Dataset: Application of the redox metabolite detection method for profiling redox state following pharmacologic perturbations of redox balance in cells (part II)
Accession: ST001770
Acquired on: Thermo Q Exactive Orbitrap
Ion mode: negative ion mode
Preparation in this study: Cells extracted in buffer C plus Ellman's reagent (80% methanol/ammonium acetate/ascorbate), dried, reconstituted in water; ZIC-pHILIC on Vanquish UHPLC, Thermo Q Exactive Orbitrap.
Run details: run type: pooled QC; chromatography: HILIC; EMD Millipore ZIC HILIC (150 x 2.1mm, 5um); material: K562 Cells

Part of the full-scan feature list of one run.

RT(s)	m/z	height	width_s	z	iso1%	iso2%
9	115.077	5.1e5	15	-	-	-
18	166.054	1.4e6	13	-	-	-
21	81.046	7.4e5	15	-	-	-
23	115.077	5.1e5	69	-	-	-
30	166.054	1.4e6	14	-	-	-
42	81.046	6.1e5	6	-	-	-
48	81.046	7.3e5	19	-	-	-
53	117.929	8.1e5	6	1	6	-
54	116.929	6.6e6	46	-	-	-
54	134.895	6.7e5	18	-	-	-
60	166.054	1.3e6	12	-	-	-
60	194.906	7.9e5	43	-	-	-
89	166.054	1.5e6	50	-	-	-
97	747.521	1.3e6	9	1	76	27
97	861.556	7.2e5	9	1	42	-
97	835.537	6.3e5	9	1	60	-
97	885.555	6.1e5	9	1	52	-
97	883.540	5.2e5	9	1	49	-
100	789.521	6.1e6	11	1	51	15
100	803.500	2.5e6	11	1	54	16
100	742.543	7.6e5	17	1	41	30
100	273.127	7.0e5	11	2	23	-
100	868.576	6.2e5	17	1	56	-
100	722.517	5.9e5	13	1	42	16
100	844.577	5.6e5	15	1	46	-
101	573.381	2.2e6	7	1	39	8
101	587.360	1.4e6	6	1	40	10
102	820.575	7.4e6	28	1	47	13
102	792.545	3.4e6	19	1	44	19
102	846.593	2.8e6	26	1	50	-
102	818.560	2.0e6	19	1	48	-
102	789.485	4.9e5	9	-	-	-
103	283.264	3.2e6	14	1	19	2
104	298.943	3.4e6	7	1	4	4
104	265.148	2.1e6	9	1	14	5
104	309.174	6.5e5	11	1	19	-
105	374.246	4.1e6	12	1	21	3
106	255.233	9.1e6	12	1	16	2
106	763.566	1.3e6	19	1	36	13
106	766.529	1.1e6	17	1	44	13
106	848.605	7.9e5	28	1	41	-
106	253.217	6.9e5	10	1	16	-
106	205.160	6.6e5	19	1	24	-
107	422.997	6.7e7	10	1	19	9
107	379.007	5.3e7	10	1	16	8
107	333.014	1.1e7	10	1	16	8
107	226.018	9.8e6	10	1	8	4
107	350.976	8.7e6	10	1	13	9
107	242.013	4.3e6	10	1	12	6
107	347.035	1.4e6	9	1	15	5
107	332.006	7.3e5	10	-	-	-
108	408.981	3.2e7	9	1	16	9
108	364.991	2.8e7	9	1	15	8
108	153.997	1.0e7	11	1	8	4
108	318.998	7.3e6	9	1	17	13
108	306.986	4.8e6	10	1	11	8
108	212.002	4.4e6	11	1	11	4
108	227.997	1.9e6	9	1	9	5
108	94.981	1.6e6	85	-	-	-
108	227.202	1.3e6	12	1	16	-
108	275.008	1.2e6	7	1	14	10
108	152.989	9.8e5	11	-	-	-
108	832.989	8.8e5	9	1	34	-
108	454.969	7.8e5	10	1	31	-
108	847.006	7.6e5	9	1	46	-
108	169.992	7.6e5	15	-	-	-
108	349.009	5.0e5	10	1	34	-
109	291.003	1.4e6	9	1	12	8
110	143.108	1.2e6	50	-	-	-
114	547.963	2.5e6	11	1	26	43
116	556.327	6.5e5	17	1	28	-
119	171.139	4.2e6	11	1	11	-
119	165.041	9.3e5	13	-	-	-
119	192.040	7.3e5	9	-	-	-
120	333.092	1.1e8	8	1	17	4
120	289.102	2.9e7	8	1	17	4
120	667.192	5.5e6	5	1	34	9
120	417.074	1.2e6	9	1	13	13
120	355.074	7.3e5	10	-	-	-
120	255.114	5.5e5	11	-	-	-
121	192.049	1.2e8	11	1	11	4
121	94.981	1.6e6	13	-	-	-
121	433.017	1.3e6	8	1	25	-
121	74.007	1.2e6	9	-	-	-
121	193.048	9.1e5	9	-	-	-
121	117.035	8.4e5	11	-	-	-
121	171.060	6.4e5	9	-	-	-
121	229.959	4.8e5	10	-	-	-
123	81.046	7.9e5	77	-	-	-
125	307.113	2.2e6	8	1	14	4
129	116.929	1.3e6	15	-	-	-
129	129.092	6.8e5	13	-	-	-
132	187.007	1.2e6	9	-	-	-
132	255.114	5.6e5	7	1	18	-
134	262.579	1.5e6	6	2	32	-
134	115.076	1.3e6	56	1	7	-
134	289.119	8.2e5	6	1	15	-
135	526.166	2.0e6	6	1	31	3
136	129.056	2.1e7	15	-	-	-
136	120.999	1.6e6	9	-	-	-
136	91.022	7.5e5	15	-	-	-
136	182.046	4.8e5	9	-	-	-
140	155.986	8.5e6	13	1	6	32
140	199.976	1.7e6	13	1	7	32
140	130.059	1.4e6	17	-	-	-
140	125.988	1.2e6	9	-	-	-
140	161.036	4.8e5	13	1	10	-
143	166.054	1.2e6	24	-	-	-
143	168.013	4.8e5	15	-	-	-
145	116.929	1.0e6	11	-	-	-
153	166.054	1.4e6	13	-	-	-
153	147.020	6.8e5	17	-	-	-
153	81.046	6.7e5	15	-	-	-
156	91.022	1.1e6	9	-	-	-
160	192.067	2.4e6	17	1	11	-
160	116.929	1.0e6	26	-	-	-
160	371.060	7.0e5	15	1	22	4
163	261.937	6.6e5	11	1	6	-
164	170.002	3.3e6	11	1	8	35
164	134.047	1.9e6	15	1	5	-
164	115.040	1.1e6	6	-	-	-
166	81.046	7.3e5	6	-	-	-
169	173.105	2.0e6	13	1	6	-
169	147.020	7.3e5	15	-	-	-
171	94.981	1.6e6	61	-	-	-
177	178.992	2.1e7	89	1	7	5
177	148.994	1.2e7	89	1	8	5
177	120.999	3.9e6	59	1	7	5
177	178.051	3.4e6	15	-	-	-
177	147.020	6.8e5	9	-	-	-
179	116.929	8.9e5	32	-	-	-
179	101.061	4.8e5	48	-	-	-
182	121.030	1.0e6	13	1	7	-
186	166.054	1.5e6	37	-	-	-
190	81.046	6.8e5	17	-	-	-
192	353.050	1.1e7	14	1	20	4
192	381.970	6.4e5	15	1	16	-
195	458.910	5.8e6	27	1	16	17
195	222.982	4.2e6	58	-	-	-
195	446.972	2.4e6	56	-	-	-
195	154.963	8.3e5	13	-	-	-
199	166.054	1.3e6	34	-	-	-
201	365.975	3.2e6	17	1	16	8
201	94.981	1.7e6	24	-	-	-
201	91.022	8.0e5	43	-	-	-
201	147.020	6.2e5	32	-	-	-
201	322.908	5.1e5	20	1	15	5
202	274.984	6.2e5	15	1	17	-
205	110.991	3.2e6	9	-	-	-
205	126.968	2.9e6	9	-	-	-
205	170.010	6.8e5	15	-	-	-
205	87.045	5.6e5	21	-	-	-
209	307.113	1.2e6	28	1	25	5
210	122.991	5.8e6	9	-	-	-
210	410.961	5.4e6	15	1	14	8
210	120.999	3.7e6	13	-	-	-
210	319.970	9.9e5	17	1	15	9
212	228.127	5.8e5	27	-	-	-
212	135.971	4.9e5	15	-	-	-
214	156.966	6.2e5	17	-	-	-
216	426.938	2.3e8	20	1	17	12
216	292.965	7.3e6	20	-	-	-
216	338.958	4.9e6	20	1	12	15
216	289.954	1.8e6	19	1	14	15
216	168.067	1.6e6	13	-	-	-
216	876.869	1.6e6	15	1	36	34
216	526.863	1.5e6	19	1	28	-
216	854.888	1.5e6	15	1	37	39
216	294.961	1.3e6	17	1	10	-
216	229.954	1.0e6	21	-	-	-
216	170.958	8.8e5	19	-	-	-
216	128.964	8.0e5	19	-	-	-
216	212.965	6.2e5	15	-	-	-
217	430.928	1.2e6	19	-	-	-
218	184.961	5.8e7	21	1	7	8
218	154.963	2.2e7	21	1	7	9
218	142.963	1.3e6	21	-	-	-
218	382.948	1.3e6	21	1	12	17
218	448.919	1.2e6	20	-	-	-
218	81.046	8.6e5	32	-	-	-
218	185.961	7.7e5	24	-	-	-
218	261.959	6.2e5	24	-	-	-
218	127.972	5.4e5	15	-	-	-
219	291.957	9.7e5	20	-	-	-
220	94.981	1.8e6	28	-	-	-
220	230.947	1.4e6	24	-	-	-
220	136.004	1.2e6	21	-	-	-
220	123.009	1.1e6	19	-	-	-
220	82.996	1.1e6	24	-	-	-
220	293.968	9.2e5	17	1	15	-
220	111.994	5.5e5	19	-	-	-
220	114.968	5.3e5	15	-	-	-
222	228.951	1.5e7	20	-	-	-
222	149.998	7.3e5	13	-	-	-
225	844.897	1.0e6	9	-	-	-
227	822.914	1.8e6	13	1	36	-
227	151.981	8.8e5	24	-	-	-
227	129.019	5.2e5	50	-	-	-
229	139.989	2.4e6	9	-	-	-
229	494.891	2.2e6	20	-	-	-
231	289.102	1.5e6	22	-	-	-
233	258.028	7.5e5	9	-	-	-
233	395.053	7.3e5	9	-	-	-
235	394.756	9.3e5	4	-	-	-
235	233.986	5.2e5	10	-	-	-
237	258.998	1.2e6	6	-	-	-
237	394.871	7.1e5	13	-	-	-
237	352.982	5.7e5	4	-	-	-
240	812.923	3.6e6	23	-	-	-
240	164.989	1.6e6	15	-	-	-
240	229.975	1.6e6	4	-	-	-
240	395.015	1.3e6	4	-	-	-
240	258.008	1.2e6	11	-	-	-
240	153.988	1.1e6	9	-	-	-
240	235.977	7.5e5	6	-	-	-
242	110.991	3.3e7	13	-	-	-
242	184.023	1.9e6	13	-	-	-
242	277.996	1.2e6	4	-	-	-
244	394.987	9.5e6	33	-	-	-
244	257.936	2.6e6	12	-	-	-
244	262.977	1.7e6	6	-	-	-
244	258.025	1.6e6	7	-	-	-
244	176.984	1.3e6	11	-	-	-
244	394.909	1.2e6	6	-	-	-
244	260.970	9.7e5	4	-	-	-
244	394.761	8.5e5	15	-	-	-
246	201.021	2.6e6	34	-	-	-
246	82.996	1.2e6	8	-	-	-
246	273.969	1.1e6	17	-	-	-
246	305.979	1.1e6	11	-	-	-
248	122.991	4.8e7	17	-	-	-
248	225.997	3.7e6	19	-	-	-
248	321.985	2.8e6	18	-	-	-
248	214.987	2.7e6	15	-	-	-
248	168.984	2.4e6	8	-	-	-
248	395.015	1.9e6	8	-	-	-
250	110.991	3.7e7	8	1	8	-
250	309.985	2.8e6	33	-	-	-
250	258.998	2.5e6	6	-	-	-
250	395.008	2.4e6	21	-	-	-
250	241.974	1.7e6	11	-	-	-
251	276.982	4.5e6	21	-	-	-
251	398.957	3.6e6	30	-	-	-
252	196.979	3.5e7	34	2	13	-
252	260.993	2.0e7	29	-	-	-
252	394.944	1.4e7	23	-	-	-
252	215.995	7.1e6	32	-	-	-
252	155.000	6.5e6	34	-	-	-
252	155.993	5.3e6	21	-	-	-
252	151.981	4.9e6	32	-	-	-
252	98.743	4.0e6	36	-	-	-
252	197.977	3.3e6	19	-	-	-
252	243.985	2.2e6	18	-	-	-
252	214.995	2.2e6	17	-	-	-
252	185.969	2.2e6	25	-	-	-
252	277.995	1.8e6	13	-	-	-
252	352.981	1.7e6	11	-	-	-
252	416.948	1.6e6	32	-	-	-
254	791.945	7.5e7	32	1	61	21
254	153.993	1.3e7	34	-	-	-
254	170.995	7.6e6	30	-	-	-
254	305.971	4.8e6	27	-	-	-
254	177.979	3.8e6	28	-	-	-
254	123.994	3.8e6	25	-	-	-
254	228.979	3.7e6	19	-	-	-
254	175.010	3.5e6	30	-	-	-
254	259.970	3.1e6	28	-	-	-
254	124.987	2.7e6	30	-	-	-
254	205.974	2.6e6	21	-	-	-
254	229.016	2.2e6	5	-	-	-
254	258.030	2.2e6	18	-	-	-
254	87.995	2.1e6	25	-	-	-
256	261.996	3.0e6	22	-	-	-
257	351.979	9.1e6	33	-	-	-
257	276.988	6.5e6	30	-	-	-
257	135.986	5.0e6	36	-	-	-
257	162.002	4.5e6	30	-	-	-
257	257.959	4.3e6	10	-	-	-
257	193.008	4.0e6	127	-	-	-
257	134.007	3.6e6	21	-	-	-
257	198.002	3.5e6	28	-	-	-
257	398.967	3.5e6	35	-	-	-
257	258.092	3.3e6	13	-	-	-
257	94.996	3.1e6	17	-	-	-
257	174.002	3.0e6	32	-	-	-
257	228.008	2.1e6	28	-	-	-
257	262.989	1.8e6	21	-	-	-
257	395.175	1.7e6	20	-	-	-
257	233.986	1.6e6	8	-	-	-
258	394.966	2.2e9	37	1	15	8
258	308.991	2.8e6	32	-	-	-
258	261.524	1.5e6	32	-	-	-
259	257.982	3.2e9	31	1	14	9
259	138.986	4.1e8	32	1	7	5
259	152.989	2.4e8	32	-	-	-
259	790.942	2.1e8	30	-	-	-
259	197.987	9.9e7	34	1	9	6
259	153.997	9.4e7	34	-	-	-
259	275.980	6.2e7	31	-	-	-
259	273.976	5.8e7	31	1	15	9
259	122.991	5.7e7	15	-	-	-
259	110.991	4.5e7	11	-	-	-
259	261.980	2.3e7	28	-	-	-
259	199.010	1.8e7	34	1	10	-
259	213.992	1.7e7	28	-	-	-
259	228.013	1.4e7	28	-	-	-
259	205.987	1.3e7	30	-	-	-
259	154.985	1.1e7	30	-	-	-
259	277.976	9.7e6	15	-	-	-
259	216.979	7.9e6	28	-	-	-
259	87.885	6.9e6	30	-	-	-
259	204.979	6.3e6	34	-	-	-
259	261.973	5.8e6	28	-	-	-
259	245.982	5.0e6	20	-	-	-
259	201.992	4.6e6	25	-	-	-
259	256.974	3.9e6	10	-	-	-
259	87.996	2.4e6	30	-	-	-
259	214.987	2.3e6	15	-	-	-
259	123.986	2.3e6	25	-	-	-
259	106.996	2.1e6	15	-	-	-
260	394.993	1.5e7	35	-	-	-
260	261.531	1.7e6	30	-	-	-
261	229.987	3.1e8	31	1	12	10
261	306.986	2.2e8	33	1	14	10
261	169.992	1.0e8	34	-	-	-
261	350.976	5.6e7	32	-	-	-
261	303.975	5.1e7	29	1	13	-
261	200.018	2.3e7	32	-	-	-
261	242.982	1.8e7	25	-	-	-
261	232.974	1.8e7	29	1	9	11
261	227.005	1.7e7	29	-	-	-
261	138.020	1.7e7	30	-	-	-
261	107.991	1.3e7	25	-	-	-
261	230.981	9.2e6	20	-	-	-
261	244.973	8.8e6	26	-	-	-
261	124.994	8.5e6	32	-	-	-
261	203.995	7.9e6	30	-	-	-
261	233.982	7.1e6	28	-	-	-
261	352.971	5.7e6	30	-	-	-
261	87.883	5.4e6	30	-	-	-
261	217.987	5.1e6	30	-	-	-
261	171.988	5.0e6	34	-	-	-
261	201.002	4.2e6	25	-	-	-
261	168.984	4.0e6	13	-	-	-
261	394.924	3.5e6	30	-	-	-
261	202.987	3.1e6	11	-	-	-
261	257.955	3.0e6	4	-	-	-
261	164.989	2.5e6	17	-	-	-
261	212.984	2.1e6	8	-	-	-
261	259.963	2.0e6	13	-	-	-
261	88.106	1.5e6	17	-	-	-
262	257.963	7.1e6	29	-	-	-
262	394.931	5.1e6	31	-	-	-
262	226.009	2.1e6	24	-	-	-
263	397.964	3.0e7	35	-	-	-
263	257.971	1.4e7	22	-	-	-
263	172.023	1.2e7	30	-	-	-
263	171.015	5.6e6	28	-	-	-
263	232.986	4.2e6	4	-	-	-
263	229.959	3.1e6	24	-	-	-
263	168.046	2.6e6	21	-	-	-
263	228.996	2.2e6	15	-	-	-
263	241.974	1.6e6	11	-	-	-
263	416.948	1.6e6	39	-	-	-
264	396.934	6.7e5	8	-	-	-
265	87.009	3.2e6	8	-	-	-
265	262.983	2.7e6	6	-	-	-
265	229.016	1.7e6	7	-	-	-
265	167.005	1.4e6	23	-	-	-
265	78.906	1.4e6	8	-	-	-
265	395.172	1.3e6	15	-	-	-
265	258.012	1.1e6	7	-	-	-
265	395.054	1.0e6	9	-	-	-
266	395.008	1.2e6	9	-	-	-
267	218.104	1.7e7	13	1	14	-
267	159.985	2.3e6	11	-	-	-
267	335.017	1.6e6	6	-	-	-
267	258.999	1.5e6	4	-	-	-
267	394.758	1.2e6	5	-	-	-
267	395.016	9.9e5	6	-	-	-
267	394.879	8.1e5	4	-	-	-
269	255.233	1.0e6	92	-	-	-
269	243.081	9.2e5	9	-	-	-
271	307.112	6.3e6	16	1	21	5
271	228.127	4.4e6	15	-	-	-
271	494.891	1.9e6	32	-	-	-
271	197.977	6.3e5	6	-	-	-
273	112.052	1.6e6	11	-	-	-
273	281.249	1.3e6	85	-	-	-
273	283.264	6.7e5	27	-	-	-
273	164.989	5.4e5	9	-	-	-
275	506.949	7.6e5	11	-	-	-
276	812.924	2.9e6	36	1	45	-
278	184.961	6.6e5	17	-	-	-
280	426.937	8.8e5	24	1	19	-
280	311.169	7.5e5	89	-	-	-
282	130.051	6.9e5	15	-	-	-
284	164.072	1.3e7	15	1	10	-
284	110.958	9.6e5	11	-	-	-
284	174.099	7.2e5	15	-	-	-
